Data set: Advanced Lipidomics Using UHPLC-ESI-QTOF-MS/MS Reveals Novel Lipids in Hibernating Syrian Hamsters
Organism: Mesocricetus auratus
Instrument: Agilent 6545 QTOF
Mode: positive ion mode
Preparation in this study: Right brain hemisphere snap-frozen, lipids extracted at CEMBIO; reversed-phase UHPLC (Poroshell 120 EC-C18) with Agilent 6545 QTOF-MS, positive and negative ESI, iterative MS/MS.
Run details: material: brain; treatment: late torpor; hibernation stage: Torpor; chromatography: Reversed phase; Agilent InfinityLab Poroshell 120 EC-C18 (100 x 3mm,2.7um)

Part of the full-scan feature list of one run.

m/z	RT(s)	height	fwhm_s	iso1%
884.519	459	9.0e2	10	45
485.441	459	5.3e2	22	-
854.567	460	2.9e3	10	49
898.607	460	9.3e2	7	60
1078.436	460	6.7e2	8	-
988.496	460	6.3e2	28	57
703.536	460	4.8e2	12	-
890.489	461	2.6e3	8	50
850.475	461	1.9e3	8	43
1528.034	461	9.5e2	5	107
802.477	461	7.0e2	6	50
741.597	461	6.8e2	22	-
716.551	461	5.0e2	31	-
1600.057	461	4.6e2	6	91
996.433	462	2.1e3	9	50
832.507	462	1.4e3	24	-
916.483	462	1.2e3	9	45
848.477	462	1.1e3	9	43
893.464	462	7.6e2	8	64
868.618	462	7.2e2	5	-
906.478	462	6.8e2	8	-
846.599	463	5.2e2	10	-
252.159	463	5.2e2	41	-
772.527	463	4.8e2	5	-
471.323	463	4.5e2	21	-
810.523	464	3.0e3	22	50
573.462	464	9.4e2	63	-
854.488	464	8.5e2	26	60
413.266	464	6.1e2	45	-
143.125	465	7.6e2	77	-
833.511	465	6.9e2	33	-
465.388	465	6.8e2	40	-
355.368	465	6.0e2	26	-
629.501	465	5.1e2	10	-
397.304	465	5.1e2	18	-
457.288	465	5.0e2	32	-
772.629	466	3.0e3	8	54
754.618	466	2.4e3	9	49
784.637	466	1.8e3	8	43
858.599	466	1.1e3	9	55
713.492	466	5.5e2	7	-
382.281	466	5.2e2	17	-
172.097	466	4.9e2	72	-
817.625	467	2.2e3	11	-
748.567	467	2.0e3	9	49
794.611	467	1.8e3	9	58
896.550	467	1.2e3	7	54
726.587	467	1.1e3	10	-
540.303	467	8.0e2	11	-
889.528	467	7.4e2	7	72
950.509	467	6.6e2	8	-
734.471	467	5.2e2	9	-
516.424	467	5.0e2	21	-
886.553	468	1.8e3	9	63
654.602	468	8.2e2	35	-
620.572	468	7.9e2	13	-
820.526	468	7.6e2	10	72
992.497	468	7.6e2	10	68
846.540	468	6.5e2	10	-
240.153	468	6.2e2	102	-
455.348	468	4.7e2	27	-
180.125	468	4.5e2	22	-
770.510	468	4.5e2	10	-
712.489	469	8.7e2	9	-
721.547	469	7.7e2	8	-
912.548	469	7.3e2	11	77
457.410	469	5.0e2	52	-
820.625	470	1.4e3	9	46
922.565	470	8.0e2	9	67
798.645	471	2.4e3	9	47
780.634	471	2.0e3	8	53
748.527	471	1.6e3	9	43
856.506	471	1.2e3	22	63
449.395	471	5.4e2	76	-
370.387	471	4.6e2	79	-
848.591	472	2.6e3	8	57
109.101	472	5.0e2	10	-
705.590	473	2.7e3	8	45
916.504	473	1.2e3	9	47
878.489	473	9.3e2	21	-
876.490	473	8.1e2	7	-
466.369	473	4.8e2	70	-
655.605	473	4.6e2	22	-
529.420	473	4.4e2	9	-
571.430	474	6.3e2	63	-
696.438	474	5.3e2	33	-
1022.449	475	9.2e2	9	63
357.147	475	7.2e2	45	-
169.133	475	6.7e2	124	-
511.481	475	4.8e2	32	-
629.549	475	4.4e2	12	-
749.615	476	5.1e2	7	-
542.425	476	4.6e2	20	-
776.575	476	4.4e2	22	-
226.988	477	5.4e2	16	-
298.346	477	5.2e2	129	-
548.403	477	5.0e2	27	-
445.370	478	1.7e3	10	-
262.981	478	5.2e2	6	-
300.288	479	5.5e2	9	-
